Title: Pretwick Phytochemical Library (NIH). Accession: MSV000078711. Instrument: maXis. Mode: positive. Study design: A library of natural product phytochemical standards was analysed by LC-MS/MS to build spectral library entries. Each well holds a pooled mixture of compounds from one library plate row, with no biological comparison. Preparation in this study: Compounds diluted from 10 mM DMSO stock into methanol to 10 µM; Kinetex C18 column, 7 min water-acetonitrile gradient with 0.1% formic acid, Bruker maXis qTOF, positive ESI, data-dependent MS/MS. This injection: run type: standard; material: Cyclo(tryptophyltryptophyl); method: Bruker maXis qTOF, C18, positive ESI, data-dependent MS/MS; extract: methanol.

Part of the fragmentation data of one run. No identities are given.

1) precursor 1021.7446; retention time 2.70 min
++, 5 to 25%: 498.549 / 523.836 / 550.789 / 575.880 / 627.529 / 675.972 / 744.208 / 797.377 / 830.019 / 947.321 | +++, 25 to 60%: 482.539 / 711.606 / 719.987 / 724.544 / 789.970 / 793.139 / 922.028 / 944.988 | ++++, over 60%: 944.002

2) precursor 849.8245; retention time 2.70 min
++, 5 to 25%: 177.170 / 357.938 / 370.751 / 595.135 / 693.743 / 695.363 | +++, 25 to 60%: 101.001 / 173.994 / 175.030 / 339.938 / 389.928 / 422.001 / 451.956 / 529.165 / 583.946 / 627.733 / 645.191 / 655.950 / 675.972 / 686.084 / 696.014 / 808.990 | ++++, over 60%: 807.993

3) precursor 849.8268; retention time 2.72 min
++, 5 to 25%: 182.857 / 288.002 / 447.920 / 591.938 / 609.689 / 808.979 | +++, 25 to 60%: 240.020 / 370.839 / 391.943 / 451.956 / 563.955 / 586.932 / 586.990 / 620.836 / 636.706 / 638.103 / 656.004 / 675.015 / 675.968 / 679.267 / 689.900 / 694.005 / 746.691 / 809.009 / 812.759 | ++++, over 60%: 808.003

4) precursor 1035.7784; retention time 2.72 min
++, 5 to 25%: 135.048 / 534.765 / 671.798 / 678.811 / 682.237 / 702.807 / 708.795 / 721.868 / 945.992 | +++, 25 to 60%: 531.539 / 701.660 / 764.691 | ++++, over 60%: 944.001

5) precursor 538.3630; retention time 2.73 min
++, 5 to 25%: 399.150 / 452.104 / 475.205 | +++, 25 to 60%: 310.939 / 368.456 / 406.103 / 431.954 / 441.315 / 509.922 | ++++, over 60%: 395.474

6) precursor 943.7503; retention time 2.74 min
++, 5 to 25%: 176.209 / 405.235 / 455.963 / 497.858 / 819.987 | +++, 25 to 60%: 354.981 / 724.763 / 753.641 | ++++, over 60%: 163.059 / 440.270 / 620.742 / 635.110 / 694.235 / 701.665 / 702.799 / 713.891 / 734.915 / 845.688

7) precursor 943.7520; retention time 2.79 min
++, 5 to 25%: 608.084 | +++, 25 to 60%: 135.002 / 413.286 / 827.802 / 900.539 | ++++, over 60%: 251.129 / 308.187 / 442.482 / 501.696 / 541.835 / 655.693 / 753.724

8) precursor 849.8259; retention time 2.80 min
+, up to 5%: 110.133 | ++, 5 to 25%: 383.237 / 510.786 / 523.936 / 551.935 / 555.846 / 614.589 / 615.270 / 706.138 / 804.729 / 807.220 / 809.019 / 811.807 | +++, 25 to 60%: 107.964 / 295.840 / 319.939 / 430.780 / 440.977 / 563.955 / 614.797 / 619.627 / 675.966 / 676.024 / 678.676 / 808.069 / 808.974 / 847.015 | ++++, over 60%: 808.001

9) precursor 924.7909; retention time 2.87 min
+, up to 5%: 129.985 / 245.952 / 247.932 / 250.909 / 320.918 / 321.939 / 341.928 / 433.946 / 451.950 / 453.940 / 563.972 / 565.961 / 566.055 / 566.961 / 678.977 / 679.971 / 744.659 / 790.984 / 791.009 / 791.180 / 801.542 / 921.729 / 921.902 / 922.173 | ++, 5 to 25%: 677.977 / 789.986 | +++, 25 to 60%: 923.014 | ++++, over 60%: 922.010

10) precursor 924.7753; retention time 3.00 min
+, up to 5%: 221.192 / 319.181 / 319.933 / 321.928 / 341.934 / 342.911 / 433.942 / 452.955 / 453.956 / 454.919 / 454.955 / 473.961 / 474.733 / 545.971 / 557.287 / 565.963 / 566.953 / 657.968 / 678.972 / 740.071 / 918.618 / 922.143 / 922.220 | ++, 5 to 25%: 677.968 / 789.984 / 790.992 / 923.009 | ++++, over 60%: 922.011

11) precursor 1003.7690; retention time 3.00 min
+, up to 5%: 159.888 / 626.986 / 652.779 | ++, 5 to 25%: 319.224 / 427.914 / 453.239 / 675.528 / 761.711 / 805.660 / 983.658 | +++, 25 to 60%: 210.200 / 540.714 / 783.813 / 789.043 / 944.962 | ++++, over 60%: 943.993

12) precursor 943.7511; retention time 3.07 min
+++, 25 to 60%: 599.121 / 725.841 / 936.108 / 936.333 / 937.929 | ++++, over 60%: 107.964 / 654.144 / 657.937 / 731.057 / 816.355 / 860.114 / 930.162

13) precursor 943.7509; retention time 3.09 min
++, 5 to 25%: 121.068 / 761.667 | +++, 25 to 60%: 499.562 / 499.691 / 525.910 / 663.621 / 680.149 / 762.409 / 856.080 / 863.422 / 910.924 | ++++, over 60%: 181.088 / 323.011 / 494.823 / 569.745 / 643.817 / 678.267 / 739.124 / 902.002

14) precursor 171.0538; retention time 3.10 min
+++, 25 to 60%: 115.015 | ++++, over 60%: 168.978

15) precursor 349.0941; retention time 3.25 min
+++, 25 to 60%: 244.979 | ++++, over 60%: 185.006 / 226.924 / 232.929 / 279.913 / 295.186 / 314.303

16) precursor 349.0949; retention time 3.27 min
+++, 25 to 60%: 143.879 / 165.032 / 246.211 | ++++, over 60%: 126.089 / 185.076 / 194.907 / 212.001 / 228.907 / 239.922 / 244.988 / 248.960 / 259.935 / 323.329 / 331.142 / 344.958

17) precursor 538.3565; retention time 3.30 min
++, 5 to 25%: 417.839 / 445.846 | +++, 25 to 60%: 150.974 / 167.015 / 183.070 / 219.093 / 249.954 / 276.881 / 359.182 / 372.927 / 374.809 / 437.114 / 451.478 / 453.942 / 523.248 | ++++, over 60%: 129.108 / 131.001 / 146.074 / 170.978 / 207.058 / 224.049 / 250.914 / 287.853 / 352.884 / 429.851

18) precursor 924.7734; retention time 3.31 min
+, up to 5%: 95.010 / 162.072 / 223.001 / 245.940 / 247.932 / 249.929 / 250.905 / 321.930 / 341.938 / 396.162 / 433.938 / 451.946 / 523.944 / 545.954 / 563.961 / 565.961 / 676.974 / 678.978 / 693.019 / 697.953 / 790.985 / 922.850 / 923.135 | ++, 5 to 25%: 453.949 / 677.976 / 789.986 | +++, 25 to 60%: 923.011 | ++++, over 60%: 922.008

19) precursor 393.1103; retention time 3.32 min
+++, 25 to 60%: 316.877 / 388.805 | ++++, over 60%: 126.946 / 146.060 / 149.036 / 150.927 / 155.090 / 179.048 / 191.100 / 199.061 / 238.008 / 252.079 / 278.819 / 288.983 / 301.951 / 326.994 / 333.086

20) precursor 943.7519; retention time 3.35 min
++, 5 to 25%: 263.903 / 787.618 | +++, 25 to 60%: 293.091 / 396.788 / 438.943 / 527.889 / 593.930 / 614.722 / 635.868 / 696.860 / 721.868 / 929.028 | ++++, over 60%: 400.157 / 580.979 / 621.893 / 628.906 / 673.739 / 677.878 / 808.753 / 825.136 / 923.026

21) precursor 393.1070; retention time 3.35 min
+++, 25 to 60%: 160.069 / 283.002 / 296.957 / 332.222 / 340.827 / 347.006 | ++++, over 60%: 98.957 / 121.028 / 149.021 / 156.980 / 285.969 / 294.930 / 345.979

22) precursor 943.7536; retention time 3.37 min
++, 5 to 25%: 322.682 / 532.434 / 597.972 / 820.135 / 937.558 | +++, 25 to 60%: 671.922 / 676.138 / 745.995 / 901.984 / 902.032 / 922.022 | ++++, over 60%: 107.966 / 398.944 / 434.879 / 460.513 / 526.029 / 573.795 / 619.657 / 748.868 / 936.541

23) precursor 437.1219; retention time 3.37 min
++, 5 to 25%: 287.773 / 313.725 / 314.289 | +++, 25 to 60%: 214.979 / 251.126 / 274.212 / 315.296 / 320.384 / 435.410 | ++++, over 60%: 105.070 / 187.952 / 205.974 / 215.163 / 231.241 / 253.918 / 257.065 / 277.982 / 278.809 / 292.992 / 417.155

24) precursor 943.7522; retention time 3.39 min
+++, 25 to 60%: 277.100 / 331.120 / 342.954 / 456.788 / 553.146 / 588.877 / 594.818 / 597.004 / 635.045 / 655.754 / 676.288 / 692.789 / 705.107 / 732.769 / 816.719 / 921.974 | ++++, over 60%: 258.109 / 352.922 / 383.053 / 469.975 / 500.114 / 504.816 / 524.916 / 571.081 / 582.144 / 676.961 / 678.801 / 897.227

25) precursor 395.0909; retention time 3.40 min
++, 5 to 25%: 279.195 / 393.212 | +++, 25 to 60%: 97.992 / 188.859 / 190.089 / 205.072 / 244.089 / 245.129 / 246.121 / 265.055 / 268.090 / 276.719 / 307.119 / 313.200 / 322.153 / 325.107 | ++++, over 60%: 159.154 / 162.973 / 184.078 / 186.907 / 227.119 / 229.070 / 230.077 / 247.913 / 254.125 / 282.115 / 339.847 / 350.123

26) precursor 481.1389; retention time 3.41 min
++, 5 to 25%: 227.815 / 232.101 / 299.976 / 477.756 | +++, 25 to 60%: 185.003 / 231.283 / 234.844 / 238.727 / 292.883 / 295.690 / 304.814 / 376.344 | ++++, over 60%: 215.102 / 225.102 / 275.988 / 338.835 / 345.876 / 350.898 / 351.793 / 359.254 / 363.017 / 367.414 / 373.685 / 376.217 / 384.879 / 406.496 / 470.225

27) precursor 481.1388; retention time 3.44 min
++, 5 to 25%: 248.863 | +++, 25 to 60%: 145.054 / 307.156 / 402.011 / 411.136 / 418.888 / 420.376 / 421.667 | ++++, over 60%: 96.006 / 300.997 / 370.882 / 379.796 / 386.790 / 395.988 / 397.216 / 417.236

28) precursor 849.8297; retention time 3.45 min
+++, 25 to 60%: 107.968 / 187.066 / 221.089 / 246.930 / 270.232 / 296.937 / 319.917 / 334.908 / 412.934 / 426.836 / 426.955 / 436.928 / 470.942 / 517.913 / 529.962 / 543.963 / 549.851 / 565.970 / 608.256 / 632.304 / 690.706 / 716.882 / 726.651 / 744.061 / 748.770 / 808.114 / 809.012 | ++++, over 60%: 808.004

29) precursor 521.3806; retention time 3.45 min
++, 5 to 25%: 311.227 | +++, 25 to 60%: 204.882 / 211.006 / 244.982 / 287.057 / 314.833 / 321.932 / 331.374 / 347.978 / 378.885 / 387.781 / 420.821 / 433.946 / 482.959 | ++++, over 60%: 101.001 / 140.965 / 167.926 / 202.955 / 309.058 / 373.908 / 400.890 / 436.919

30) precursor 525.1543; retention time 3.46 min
++, 5 to 25%: 168.067 / 458.363 / 495.315 / 506.343 | +++, 25 to 60%: 112.988 / 228.847 / 249.083 / 257.953 / 272.110 / 296.868 / 319.939 / 342.917 / 412.808 / 482.020 | ++++, over 60%: 107.964 / 112.961 / 131.003 / 169.089 / 200.969 / 234.878 / 273.142 / 282.865 / 349.762 / 383.131 / 417.895 / 441.294 / 442.997 / 454.982

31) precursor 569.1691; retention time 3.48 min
++, 5 to 25%: 205.204 / 304.842 / 387.084 | +++, 25 to 60%: 158.958 / 196.994 / 274.067 / 315.186 / 445.115 / 479.231 / 489.859 / 509.177 / 553.755 / 561.910 / 567.292 | ++++, over 60%: 159.938 / 236.971 / 275.991 / 287.948 / 345.044 / 363.897 / 365.079 / 417.866 / 555.353

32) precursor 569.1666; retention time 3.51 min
++, 5 to 25%: 240.906 / 317.336 | +++, 25 to 60%: 164.869 / 175.036 / 214.014 / 243.123 / 269.039 / 273.106 / 297.197 / 352.899 / 352.929 / 362.098 / 387.444 / 387.797 / 410.898 / 533.841 / 562.108 | ++++, over 60%: 567.292

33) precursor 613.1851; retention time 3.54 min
++, 5 to 25%: 135.004 / 487.976 | +++, 25 to 60%: 231.062 / 318.950 / 356.933 / 416.114 / 420.988 / 444.854 / 454.816 / 515.777 / 523.421 | ++++, over 60%: 163.006 / 334.879 / 377.940 / 383.708 / 405.959 / 410.817 / 454.727 / 608.191

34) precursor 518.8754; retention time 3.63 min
++, 5 to 25%: 219.156 / 261.005 | +++, 25 to 60%: 253.893 / 265.072 / 268.250 / 308.907 / 337.945 / 346.216 / 359.941 / 517.207 | ++++, over 60%: 95.008 / 120.042 / 149.934 / 240.094 / 252.149 / 325.093 / 386.020 / 408.031 / 507.494 / 516.759

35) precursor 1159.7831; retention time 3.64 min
++, 5 to 25%: 116.111 / 158.971 / 169.048 / 180.860 / 236.087 / 240.101 / 321.914 / 325.157 / 452.138 / 475.149 / 600.842 / 730.874 / 747.959 / 765.219 / 776.691 / 783.846 / 841.025 / 843.902 / 851.022 / 854.800 / 880.990 / 897.674 / 924.950 / 935.597 / 946.036 | +++, 25 to 60%: 882.994 / 1002.322 | ++++, over 60%: 239.087

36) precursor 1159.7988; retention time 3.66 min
++, 5 to 25%: 239.136 / 450.954 / 778.767 / 789.697 / 795.967 / 858.715 / 925.603 / 944.010 / 944.958 / 1123.218 / 1128.447 | +++, 25 to 60%: 237.106 / 240.091 / 241.070 / 241.150 / 327.865 / 488.156 / 495.727 / 524.893 / 576.334 / 582.721 / 649.739 / 649.810 / 711.840 / 764.927 / 889.303 / 969.428 | ++++, over 60%: 239.089

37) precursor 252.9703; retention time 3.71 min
++, 5 to 25%: 190.012 / 204.137 | +++, 25 to 60%: 123.041 / 134.034 / 142.049 / 151.039 / 152.044 / 153.052 / 165.063 / 189.023 / 191.028 / 209.050 / 216.936 | ++++, over 60%: 117.954 / 179.027 / 201.949

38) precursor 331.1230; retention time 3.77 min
+++, 25 to 60%: 101.953 / 174.809 / 222.123 / 232.938 / 273.155 / 274.133 | ++++, over 60%: 221.954 / 298.100

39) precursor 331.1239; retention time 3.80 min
++, 5 to 25%: 189.113 / 205.982 / 270.875 / 277.299 | +++, 25 to 60%: 313.207 / 329.196 | ++++, over 60%: 107.964 / 133.100 / 149.031 / 155.889 / 169.019 / 220.914 / 234.969 / 236.050 / 283.152 / 307.070

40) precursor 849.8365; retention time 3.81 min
+++, 25 to 60%: 107.966 / 159.069 / 287.962 / 310.960 / 342.873 / 461.928 / 471.179 / 489.767 / 492.877 / 512.879 / 543.142 / 563.742 / 564.966 / 583.797 / 591.971 / 594.914 / 599.164 / 612.720 / 655.993 / 669.952 / 675.982 / 678.173 / 702.989 / 735.535 / 809.018 / 812.617 / 833.698 | ++++, over 60%: 808.013

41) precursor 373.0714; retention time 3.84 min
++, 5 to 25%: 130.824 / 131.063 / 137.089 / 217.097 | +++, 25 to 60%: 100.943 / 109.069 / 159.810 / 204.913 / 219.131 / 236.904 / 247.086 / 272.123 / 298.021 / 304.047 / 316.155 | ++++, over 60%: 130.064

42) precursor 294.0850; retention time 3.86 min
++, 5 to 25%: 105.070 / 108.080 / 115.064 / 117.057 / 117.997 / 130.085 / 131.067 / 132.165 / 158.056 / 160.072 / 162.975 / 163.082 / 170.062 / 173.022 / 178.010 / 179.082 / 180.933 / 219.028 / 224.976 / 276.898 | +++, 25 to 60%: 119.067 / 133.086 / 140.050 / 142.067 / 143.069 | ++++, over 60%: 130.064 / 132.081 / 159.092

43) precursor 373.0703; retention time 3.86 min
+, up to 5%: 137.861 / 337.163 | ++, 5 to 25%: 117.060 / 119.868 / 120.973 / 130.023 / 131.065 / 132.085 / 135.057 / 144.078 / 146.062 / 159.089 / 171.082 / 186.098 / 213.956 / 216.230 / 230.016 / 246.933 / 250.855 / 289.856 / 321.047 | ++++, over 60%: 130.064

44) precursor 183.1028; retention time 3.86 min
+++, 25 to 60%: 105.002 / 119.959 / 130.080 | ++++, over 60%: 101.949 / 164.080

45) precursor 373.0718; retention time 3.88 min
+, up to 5%: 130.094 / 323.876 / 338.073 | ++, 5 to 25%: 103.056 / 125.010 / 129.824 / 131.040 / 131.071 / 132.083 / 136.035 / 146.096 / 162.925 / 164.922 / 169.071 / 169.952 / 170.058 / 182.871 / 193.925 / 205.084 / 247.932 / 266.899 / 277.094 / 289.988 | ++++, over 60%: 130.065

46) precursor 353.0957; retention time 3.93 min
+, up to 5%: 187.903 / 248.259 | ++, 5 to 25%: 133.979 / 144.826 / 160.074 / 209.079 / 214.064 / 292.137 | +++, 25 to 60%: 96.993 / 131.047 / 143.078 / 148.073 / 170.089 / 178.093 / 187.107 / 191.075 / 211.116 / 223.108 / 249.130 / 252.095 / 265.100 / 285.175 / 313.203 | ++++, over 60%: 144.082

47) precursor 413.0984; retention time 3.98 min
++, 5 to 25%: 272.074 / 325.143 | +++, 25 to 60%: 107.964 / 165.054 / 192.130 / 193.053 / 221.112 / 228.067 / 230.140 / 233.072 / 235.094 / 237.072 / 237.956 / 242.081 / 247.011 / 247.111 / 265.143 / 268.101 / 269.074 / 275.126 / 277.156 / 326.126 / 326.156 / 327.143 / 327.156 / 359.238 / 374.975 | ++++, over 60%: 227.069

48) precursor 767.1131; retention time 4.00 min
++, 5 to 25%: 130.067 / 218.925 / 495.044 / 596.576 / 701.096 | +++, 25 to 60%: 154.086 / 226.942 / 325.078 / 329.243 / 350.950 / 395.200 / 397.155 / 407.954 / 420.829 / 421.050 / 467.153 / 467.820 / 477.886 / 479.153 / 519.259 / 541.108 / 548.867 / 548.969 / 554.889 / 660.129 / 726.259 | ++++, over 60%: 395.147 / 396.138

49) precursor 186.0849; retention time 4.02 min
++++, over 60%: 115.049 / 116.051 / 117.967 / 127.000 / 140.045 / 144.080

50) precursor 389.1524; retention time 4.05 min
++, 5 to 25%: 172.820 / 255.136 / 291.220 / 312.911 / 313.253 / 314.818 / 329.821 | +++, 25 to 60%: 149.021 / 185.068 / 241.076 / 266.892 / 325.060 / 371.338 | ++++, over 60%: 130.064 / 177.117

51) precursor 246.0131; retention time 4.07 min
++, 5 to 25%: 150.986 / 185.046 / 216.192 | +++, 25 to 60%: 101.929 / 103.055 / 106.940 / 119.874 / 130.064 / 131.072 / 160.034 / 184.043 / 188.032 / 195.917 / 202.059 / 225.995 / 230.046 / 230.995 / 232.058 / 243.042 / 244.197 | ++++, over 60%: 216.031 / 231.050
